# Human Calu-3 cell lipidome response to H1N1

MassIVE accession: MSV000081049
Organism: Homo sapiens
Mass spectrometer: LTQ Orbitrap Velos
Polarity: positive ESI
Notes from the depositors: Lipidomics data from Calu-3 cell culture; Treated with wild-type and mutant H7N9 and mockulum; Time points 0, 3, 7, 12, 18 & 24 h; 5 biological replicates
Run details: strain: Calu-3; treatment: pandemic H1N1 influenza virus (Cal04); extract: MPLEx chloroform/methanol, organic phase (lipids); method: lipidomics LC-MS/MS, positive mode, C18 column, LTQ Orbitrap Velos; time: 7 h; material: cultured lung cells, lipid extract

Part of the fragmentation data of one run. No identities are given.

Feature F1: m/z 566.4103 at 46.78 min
342.3698,2  396.2884,2  403.3013,2  425.5002,25  426.2608,2  491.6838,2  505.3534,3  509.2618,2  510.3471,2  548.4388,100

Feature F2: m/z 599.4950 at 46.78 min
91.0530,11  95.0843,21  105.0686,10  109.0998,14  119.0840,18  133.0995,13  203.1765,16  239.2335,9  313.2693,100  599.4940,69

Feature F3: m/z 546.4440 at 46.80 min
100.1108,100  121.0630,7  133.0841,19  147.0789,3  165.0891,7  177.1099,2  209.1143,4  247.2021,9  291.2264,11  426.3987,7

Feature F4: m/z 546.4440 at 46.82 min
314.2405,26  319.2615,17  321.3173,17  347.3441,17  372.7968,36  405.2844,21  425.4496,18  466.4498,28  528.5906,100  529.7177,55

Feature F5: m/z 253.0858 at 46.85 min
95.0846,13  108.9252,100  109.0996,11  116.9665,68  126.9351,9  132.9613,26  150.9535,14  168.9817,46  195.0332,29  196.1672,7

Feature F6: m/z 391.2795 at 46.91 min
151.1383,15  195.1021,100  264.9938,30  294.3528,4  315.2852,17  333.0058,28  356.7951,25  359.2188,29  373.3467,83

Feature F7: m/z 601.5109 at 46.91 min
93.0687,23  95.0844,75  97.1000,21  107.0842,20  109.0998,48  121.0996,36  123.1153,29  135.1149,33  265.2488,20  601.5106,100

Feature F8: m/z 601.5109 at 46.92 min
245.2198,24  263.2345,52  265.2629,100  289.1583,18  319.3044,74  339.3793,99  345.2904,53  527.6266,21  545.6767,34  583.4879,20

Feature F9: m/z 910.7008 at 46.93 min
282.9842,35  284.0342,15  628.6232,16  647.0796,13  648.6693,38  649.7592,69  650.6118,100  651.6456,26  851.5830,15  892.6487,22

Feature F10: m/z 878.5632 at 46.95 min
184.0043,15  241.1319,12  693.7285,12  775.7625,14  791.4998,58  793.5139,78  816.5686,12  819.6567,100  820.5402,15  860.6975,43

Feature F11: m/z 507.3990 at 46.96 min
334.9837,38  395.1251,46  431.0988,36  433.1376,53  447.5329,71  464.3324,36  465.2907,41  477.3205,36  489.3749,100  491.1387,37

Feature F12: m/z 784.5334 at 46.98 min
183.9870,47  436.3628,11  565.4121,11  566.4349,14  643.6975,23  725.4572,100  728.5742,12  766.5769,92  767.4308,14  769.5787,13
